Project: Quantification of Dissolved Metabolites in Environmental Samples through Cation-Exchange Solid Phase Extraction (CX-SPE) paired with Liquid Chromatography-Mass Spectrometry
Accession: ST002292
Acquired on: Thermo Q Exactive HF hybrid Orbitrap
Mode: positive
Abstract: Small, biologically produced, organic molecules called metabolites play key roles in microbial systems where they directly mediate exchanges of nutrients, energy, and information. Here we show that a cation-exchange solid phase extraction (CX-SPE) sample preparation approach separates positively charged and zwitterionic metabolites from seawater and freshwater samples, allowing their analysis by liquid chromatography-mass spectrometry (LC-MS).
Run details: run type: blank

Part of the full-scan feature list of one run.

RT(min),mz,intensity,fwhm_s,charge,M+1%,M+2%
10.88,158.093,1.7e4,18,-,-,-
10.88,160.108,1.7e4,20,-,-,-
10.88,374.029,1.7e4,21,-,-,-
10.88,214.127,1.6e4,22,-,-,-
10.90,105.045,7.9e4,248,-,-,-
10.90,133.063,2.3e4,57,-,-,-
10.90,112.040,2.1e4,112,-,-,-
10.90,536.165,1.8e4,19,-,-,-
10.90,578.274,1.5e4,30,-,-,-
10.90,340.042,1.5e4,32,-,-,-
10.90,153.102,1.5e4,38,-,-,-
10.91,140.034,3.0e4,81,-,-,-
10.93,362.023,3.4e4,62,-,-,-
10.93,147.984,1.6e4,28,-,-,-
10.96,274.996,1.7e4,10,-,-,-
10.96,63.064,1.5e4,57,-,-,-
10.98,434.039,1.5e4,10,-,-,-
10.98,353.207,1.5e4,58,-,-,-
10.99,120.056,1.8e4,79,-,-,-
10.99,397.398,1.6e4,66,-,-,-
11.01,209.154,1.8e4,354,-,-,-
11.01,335.158,1.7e4,29,-,-,-
11.01,421.200,1.5e4,8,-,-,-
11.04,186.912,1.5e4,36,-,-,-
11.06,179.065,3.7e4,52,-,-,-
11.06,98.985,1.5e4,35,-,-,-
11.07,179.074,8.3e4,10,-,-,-
11.07,134.081,1.6e4,22,-,-,-
11.07,150.113,1.6e4,8,-,-,-
11.09,109.102,1.7e4,144,-,-,-
11.09,169.097,1.6e4,21,-,-,-
11.12,158.118,1.6e4,8,-,-,-
11.15,153.113,2.3e4,7,-,-,-
11.15,169.108,1.7e4,10,-,-,-
11.15,178.108,1.5e4,20,-,-,-
11.17,195.088,1.6e4,34,-,-,-
11.19,274.910,2.9e4,31,-,-,-
11.19,407.050,1.5e4,21,-,-,-
11.22,227.211,3.9e4,13,-,-,-
11.22,128.071,1.6e4,54,-,-,-
11.25,159.113,2.0e4,33,-,-,-
11.28,132.077,5.3e4,11,-,-,-
11.28,422.184,1.6e4,13,-,-,-
11.30,114.103,5.0e4,6,-,-,-
11.30,139.098,2.7e4,26,-,-,-
11.30,141.066,2.0e4,75,-,-,-
11.30,170.092,1.7e4,18,-,-,-
11.30,179.093,1.7e4,8,-,-,-
11.31,352.059,6.0e4,17,-,-,-
11.31,419.001,3.3e4,12,-,-,-
11.31,564.144,3.1e4,20,-,-,-
11.31,608.108,2.6e4,14,-,-,-
11.31,586.125,2.4e4,19,-,-,-
11.31,180.102,1.5e4,51,-,-,-
11.31,304.175,1.5e4,25,-,-,-
11.38,454.978,1.5e4,16,-,-,-
11.39,93.034,1.7e4,66,-,-,-
11.41,116.082,2.5e4,12,-,-,-
11.41,141.113,2.4e4,81,-,-,-
11.41,130.134,1.5e4,13,-,-,-
11.43,453.015,7.3e4,21,-,-,-
11.43,140.057,3.4e4,22,-,-,-
11.43,266.173,2.2e4,89,-,-,-
11.43,261.121,1.9e4,55,-,-,-
11.43,413.266,1.8e4,115,-,-,-
11.44,141.047,6.3e4,34,-,-,-
11.46,431.033,7.8e4,20,-,-,-
11.46,356.881,5.4e4,42,-,-,-
11.46,291.069,3.3e4,16,-,-,-
11.46,416.847,2.0e4,17,-,-,-
11.47,193.095,8.0e4,151,-,-,-
11.47,245.079,6.6e4,119,-,-,-
11.47,279.903,2.1e4,73,-,-,-
11.47,88.040,1.9e4,27,-,-,-
11.47,474.894,1.8e4,44,-,-,-
11.47,280.900,1.7e4,33,-,-,-
11.47,352.909,1.6e4,12,-,-,-
11.49,474.997,4.4e4,24,-,-,-
11.49,316.188,2.4e4,127,-,-,-
11.49,225.087,2.2e4,16,-,-,-
11.49,103.956,1.9e4,67,-,-,-
11.51,278.903,1.2e5,110,-,-,-
11.51,150.014,2.7e4,15,-,-,-
11.51,210.998,2.6e4,12,-,-,-
11.51,412.993,2.0e4,37,-,-,-
11.52,82.945,3.8e4,232,-,-,-
11.52,338.870,2.7e4,42,-,-,-
11.52,378.863,2.4e4,54,-,-,-
11.52,250.178,2.1e4,136,-,-,-
11.52,130.098,1.5e4,4,-,-,-
11.54,161.129,4.3e4,167,-,-,-
11.54,396.916,2.7e4,50,-,-,-
11.55,214.127,1.7e4,43,-,-,-
11.57,106.053,4.0e4,56,-,-,-
11.59,400.888,6.1e4,70,-,-,-
11.59,438.829,1.6e4,33,-,-,-
11.60,294.952,6.6e4,248,-,-,-
11.60,133.064,2.0e4,47,-,-,-
11.62,478.865,1.8e4,34,-,-,-
11.63,146.092,1.0e5,12,-,-,-
11.67,678.996,1.8e4,27,-,-,-
11.67,98.985,1.6e4,119,-,-,-
11.70,466.991,1.7e4,77,-,-,-
11.71,399.891,1.9e4,44,-,-,-
11.73,401.887,1.6e4,63,-,-,-
11.73,165.991,1.5e4,30,-,-,-
11.75,148.060,7.5e4,19,-,-,-
11.75,230.150,1.9e4,156,-,-,-
11.75,120.003,1.8e4,15,-,-,-
11.76,209.013,2.0e4,120,-,-,-
11.78,76.040,1.1e5,16,-,-,-
11.78,382.877,2.8e4,65,-,-,-
11.78,467.147,1.6e4,33,-,-,-
11.80,213.094,3.4e4,13,-,-,-
11.80,130.050,2.4e4,18,-,-,-
11.80,402.016,1.5e4,25,-,-,-
11.81,103.051,1.2e5,10,-,-,-
11.81,117.066,8.9e4,14,-,-,-
11.81,360.150,7.8e4,14,-,-,-
11.81,178.986,3.6e4,181,-,-,-
11.81,387.087,1.9e4,13,-,-,-
11.83,218.936,7.7e4,112,-,-,-
11.83,132.077,4.2e4,10,-,-,-
11.83,131.162,1.8e4,74,-,-,-
11.88,240.918,3.2e4,68,-,-,-
11.88,336.862,2.2e4,80,-,-,-
11.89,217.107,1.5e4,45,-,-,-
11.91,291.069,2.0e4,21,-,-,-
11.93,300.885,7.2e4,86,-,-,-
11.93,194.997,2.1e4,206,-,-,-
11.93,402.884,1.6e4,17,-,-,-
11.97,88.040,1.6e4,19,-,-,-
11.97,296.044,1.6e4,14,-,-,-
11.99,113.108,7.5e4,6,-,-,-
11.99,102.067,5.8e4,4,-,-,-
11.99,99.092,4.5e4,6,-,-,-
11.99,130.098,4.2e4,5,-,-,-
11.99,114.103,3.9e4,9,-,-,-
11.99,137.082,2.2e4,7,-,-,-
11.99,158.986,1.8e4,42,-,-,-
11.99,127.050,1.6e4,13,-,-,-
12.01,115.050,1.5e4,52,-,-,-
12.04,134.045,5.9e4,19,-,-,-
12.04,198.085,4.9e4,16,-,-,-
12.04,178.009,1.7e4,20,-,-,-
12.06,176.103,8.6e4,18,-,-,-
12.06,199.991,1.6e4,7,-,-,-
12.09,97.051,1.9e4,22,-,-,-
12.09,70.041,1.6e4,23,-,-,-
12.10,112.062,4.7e4,20,-,-,-
12.10,144.081,1.7e4,23,-,-,-
12.12,347.138,3.8e4,12,-,-,-
12.12,427.870,3.0e4,6,-,-,-
12.12,120.056,2.9e4,20,-,-,-
12.12,274.996,2.2e4,16,-,-,-
12.12,335.978,2.1e4,107,-,-,-
12.12,188.918,2.0e4,11,-,-,-
12.12,431.875,1.5e4,7,-,-,-
12.14,292.910,1.2e5,8,-,-,-
12.14,179.931,4.3e4,12,-,-,-
12.14,503.998,4.0e4,8,-,-,-
12.14,213.094,2.6e4,12,-,-,-
12.14,391.019,2.4e4,11,-,-,-
12.14,173.923,2.4e4,11,-,-,-
12.14,164.900,2.2e4,11,-,-,-
12.14,350.868,2.0e4,6,-,-,-
12.14,580.125,1.8e4,8,-,-,-
12.14,108.045,1.8e4,34,-,-,-
12.14,285.896,1.7e4,7,-,-,-
12.14,722.510,1.7e4,115,-,-,-
12.14,103.062,1.6e4,26,-,-,-
12.14,227.200,1.6e4,51,-,-,-
12.14,353.897,1.6e4,10,-,-,-
12.14,492.324,1.6e4,8,-,-,-
12.14,133.063,1.5e4,4,-,-,-
12.14,219.924,1.5e4,7,-,-,-
12.15,181.033,9.2e4,205,-,-,-
12.15,230.092,8.0e4,10,-,-,-
12.15,198.976,4.7e4,9,-,-,-
12.15,214.984,2.6e4,170,-,-,-
12.15,159.945,2.0e4,9,-,-,-
12.15,678.996,1.8e4,68,-,-,-
12.15,108.081,1.8e4,151,-,-,-
12.15,254.890,1.5e4,11,-,-,-
12.17,215.908,3.1e4,10,-,-,-
12.17,426.996,2.0e4,13,-,-,-
12.18,384.221,1.6e4,35,-,-,-
12.18,165.991,1.5e4,35,-,-,-
12.22,84.081,1.7e4,37,-,-,-
12.24,201.033,6.7e4,11,-,-,-
12.24,133.063,2.3e4,4,-,-,-
12.24,369.101,1.5e4,18,-,-,-
12.25,217.107,1.6e4,94,-,-,-
12.35,106.053,4.1e4,7,-,-,-
12.37,399.891,1.6e4,64,-,-,-
12.38,139.098,1.5e4,16,-,-,-
12.42,140.959,6.7e4,125,-,-,-
12.42,402.016,2.0e4,23,-,-,-
12.42,536.165,1.7e4,10,-,-,-
12.43,274.910,7.9e4,26,-,-,-
12.43,133.063,1.8e4,18,-,-,-
12.45,292.876,2.9e4,25,-,-,-
12.45,184.920,2.1e4,33,-,-,-
12.45,262.900,1.5e4,20,-,-,-
12.46,362.023,4.5e4,28,-,-,-
12.46,340.882,3.2e4,25,-,-,-
12.46,202.934,2.5e4,29,-,-,-
12.46,276.895,2.1e4,29,-,-,-
12.46,402.883,1.8e4,23,-,-,-
12.46,290.884,1.8e4,21,-,-,-
12.48,430.023,1.6e4,20,-,-,-
12.48,354.026,1.6e4,23,-,-,-
12.48,120.941,1.5e4,61,-,-,-
12.48,340.041,1.5e4,36,-,-,-
12.51,322.867,2.6e4,31,-,-,-
12.51,318.900,2.1e4,24,-,-,-
12.51,304.900,1.5e4,80,-,-,-
12.53,422.869,1.9e4,21,-,-,-
12.56,242.223,1.6e4,55,-,-,-
12.58,139.098,1.8e4,9,-,-,-
12.58,141.066,1.6e4,13,-,-,-
12.60,587.750,2.5e4,39,-,-,-
12.60,505.092,2.1e4,14,-,-,-
12.60,86.072,1.5e4,27,-,-,-
12.61,374.195,2.1e4,12,-,-,-
12.61,432.238,1.5e4,133,-,-,-
12.63,483.110,8.2e4,12,-,-,-
12.64,62.049,1.5e4,27,-,-,-
12.66,435.104,7.8e4,13,-,-,-
12.66,393.120,6.6e4,11,-,-,-
12.66,337.153,4.1e4,11,-,-,-
12.66,731.302,2.0e4,9,-,-,-
12.66,251.054,1.8e4,19,-,-,-
12.66,375.139,1.8e4,9,-,-,-
12.66,610.215,1.6e4,10,-,-,-
12.66,180.102,1.5e4,101,-,-,-
12.68,588.232,1.0e5,9,-,-,-
12.68,461.128,7.8e4,12,-,-,-
12.68,437.101,3.4e4,14,-,-,-
12.68,398.125,2.9e4,13,-,-,-
12.68,457.086,2.7e4,13,-,-,-
12.68,89.042,2.4e4,9,-,-,-
12.68,355.934,1.8e4,5,-,-,-
12.68,527.158,1.6e4,11,-,-,-
12.69,521.180,4.2e4,9,-,-,-
12.69,239.149,1.5e4,49,-,-,-
12.71,543.161,3.4e4,8,-,-,-
12.71,204.979,2.7e4,12,-,-,-
12.71,184.980,1.8e4,28,-,-,-
12.71,497.095,1.5e4,9,-,-,-
12.72,378.111,4.7e4,14,-,-,-
12.72,587.249,3.7e4,79,-,-,-
12.72,333.038,3.7e4,10,-,-,-
12.72,246.964,3.7e4,15,-,-,-
12.72,311.056,3.3e4,9,-,-,-
12.72,355.020,2.6e4,11,-,-,-
12.72,296.045,1.8e4,13,-,-,-
12.72,571.151,1.7e4,6,-,-,-
12.74,216.995,1.1e5,13,-,-,-
12.74,127.025,7.8e4,13,-,-,-
12.74,195.013,2.1e4,12,-,-,-
12.74,172.024,1.8e4,11,-,-,-
12.76,228.997,1.2e5,14,-,-,-
12.76,238.976,6.6e4,13,-,-,-
12.76,400.093,3.7e4,13,-,-,-
12.76,334.962,2.2e4,15,-,-,-
12.76,428.082,2.0e4,7,-,-,-
12.79,102.067,6.8e4,5,-,-,-
12.79,130.098,3.3e4,5,-,-,-
12.81,294.969,5.2e4,15,-,-,-
12.81,286.956,1.7e4,13,-,-,-
12.81,458.052,1.6e4,10,-,-,-
12.81,134.097,1.5e4,23,-,-,-
12.82,96.056,5.8e4,16,-,-,-
12.82,112.062,5.3e4,15,-,-,-
12.82,120.056,3.3e4,22,-,-,-
12.82,120.081,2.1e4,24,-,-,-
12.82,108.045,1.7e4,35,-,-,-
12.82,122.060,1.5e4,162,-,-,-
12.85,278.969,1.6e4,12,-,-,-
12.85,106.066,1.6e4,16,-,-,-
12.90,340.042,2.2e4,85,-,-,-
12.95,115.123,3.3e4,90,-,-,-
12.95,322.867,2.1e4,84,-,-,-
12.95,147.055,1.6e4,26,-,-,-
12.97,106.053,3.3e4,265,-,-,-
13.00,378.862,1.8e4,49,-,-,-
13.00,352.047,1.7e4,87,-,-,-
13.00,262.900,1.5e4,80,-,-,-
13.00,336.862,1.5e4,80,-,-,-
13.02,226.905,3.6e4,85,-,-,-
13.04,160.901,1.7e4,79,-,-,-
13.04,136.076,1.6e4,130,-,-,-
13.05,336.326,1.9e4,45,-,-,-
13.05,120.941,1.8e4,89,-,-,-
13.05,357.990,1.6e4,75,-,-,-
13.09,296.053,6.5e4,85,-,-,-
13.10,384.221,1.5e4,41,-,-,-
13.12,208.934,3.4e4,86,-,-,-
13.14,317.997,1.7e4,82,-,-,-
13.14,294.874,1.7e4,79,-,-,-
13.18,252.025,4.3e4,84,-,-,-
13.18,402.016,3.0e4,83,-,-,-
13.18,279.903,1.5e4,19,-,-,-
13.20,380.875,2.2e4,79,-,-,-
13.20,133.063,1.7e4,45,-,-,-
13.22,78.956,4.9e4,190,-,-,-
13.25,202.934,3.2e4,81,-,-,-
13.27,156.991,9.7e4,8,-,-,-
13.27,139.988,6.4e4,152,-,-,-
13.27,99.092,6.0e4,6,-,-,-
13.27,362.023,5.4e4,80,-,-,-
13.27,158.986,3.9e4,10,-,-,-
13.27,115.964,3.4e4,12,-,-,-
13.27,141.983,2.4e4,59,-,-,-
13.27,152.118,2.1e4,8,-,-,-
13.27,139.098,2.1e4,27,-,-,-
13.27,150.091,1.5e4,162,-,-,-
13.27,185.140,1.5e4,10,-,-,-
13.30,102.067,4.5e4,7,-,-,-
13.30,167.093,2.2e4,9,-,-,-
13.30,141.102,1.8e4,21,-,-,-
13.30,137.082,1.8e4,20,-,-,-
13.33,200.975,3.0e4,27,-,-,-
13.33,180.982,1.8e4,84,-,-,-
13.33,397.398,1.7e4,35,-,-,-
13.35,193.002,4.4e4,181,-,-,-
13.35,178.993,3.2e4,27,-,-,-
13.35,130.958,2.0e4,91,-,-,-
13.35,304.900,1.7e4,83,-,-,-
13.35,200.968,1.7e4,162,-,-,-
13.37,207.018,5.5e4,192,-,-,-
13.37,222.950,1.7e4,145,-,-,-
13.38,210.930,1.5e4,80,-,-,-
13.40,540.211,1.5e4,80,-,-,-
13.42,232.912,2.2e4,80,-,-,-
13.50,157.134,1.9e4,152,-,-,-
13.56,186.953,1.7e4,145,-,-,-
13.58,536.166,1.5e4,11,-,-,-
13.61,230.916,4.4e4,86,-,-,-
13.61,97.051,1.6e4,23,-,-,-
13.63,296.918,3.8e4,80,-,-,-
13.63,164.971,1.6e4,158,-,-,-
13.66,260.981,2.0e4,14,-,-,-
13.68,332.869,2.4e4,82,-,-,-
13.68,422.869,2.2e4,83,-,-,-
13.71,384.221,1.5e4,33,-,-,-
13.74,380.900,1.9e4,80,-,-,-
13.76,133.064,1.7e4,92,-,-,-
13.83,268.947,3.7e4,17,-,-,-
13.83,305.048,1.7e4,17,-,-,-
13.83,275.278,1.5e4,48,-,-,-
13.84,308.939,1.7e4,15,-,-,-
13.84,287.991,1.5e4,17,-,-,-
13.86,246.965,5.1e4,18,-,-,-
13.86,334.944,1.7e4,51,-,-,-
13.88,220.887,1.5e4,43,-,-,-
13.93,96.958,1.8e4,157,-,-,-
13.94,292.876,4.8e4,83,-,-,-
13.94,290.884,3.0e4,77,-,-,-
13.94,402.883,2.6e4,78,-,-,-
13.96,140.986,7.9e4,56,-,-,-
13.96,142.948,1.7e4,68,-,-,-
13.97,202.922,3.7e4,86,-,-,-
13.99,250.892,4.1e4,82,-,-,-
13.99,322.910,3.0e4,86,-,-,-
13.99,376.008,1.8e4,38,-,-,-
14.01,270.885,3.1e4,43,-,-,-
14.02,340.882,5.8e4,78,-,-,-
14.04,268.893,1.9e4,78,-,-,-
14.06,126.970,2.9e4,49,-,-,-
14.06,162.929,2.3e4,88,-,-,-
14.07,318.901,3.8e4,76,-,-,-
14.07,186.912,3.7e4,81,-,-,-
14.07,129.957,3.2e4,90,-,-,-
14.07,250.025,3.0e4,32,-,-,-
14.07,164.930,2.4e4,65,-,-,-
14.07,254.980,1.9e4,34,-,-,-
14.07,446.846,1.6e4,48,-,-,-
14.07,203.956,1.5e4,70,-,-,-
14.11,184.920,2.7e4,87,-,-,-
14.11,276.962,1.5e4,38,-,-,-
14.12,146.926,1.9e4,86,-,-,-
14.14,310.877,2.2e4,42,-,-,-
14.19,113.108,6.2e4,5,-,-,-
14.19,156.991,6.1e4,5,-,-,-
14.19,102.067,4.0e4,6,-,-,-
14.19,131.082,2.9e4,11,-,-,-
14.19,144.113,2.7e4,38,-,-,-
14.19,158.986,2.3e4,9,-,-,-
14.19,145.097,1.8e4,18,-,-,-
14.22,92.071,3.2e4,265,-,-,-
14.24,364.935,3.6e4,21,-,-,-
14.26,304.923,5.6e4,20,-,-,-
14.26,414.904,1.9e4,19,-,-,-
14.27,306.920,2.5e4,19,-,-,-
14.27,324.913,2.4e4,20,-,-,-
14.27,542.914,1.9e4,17,-,-,-
14.27,436.912,1.7e4,17,-,-,-
14.27,514.904,1.6e4,13,-,-,-
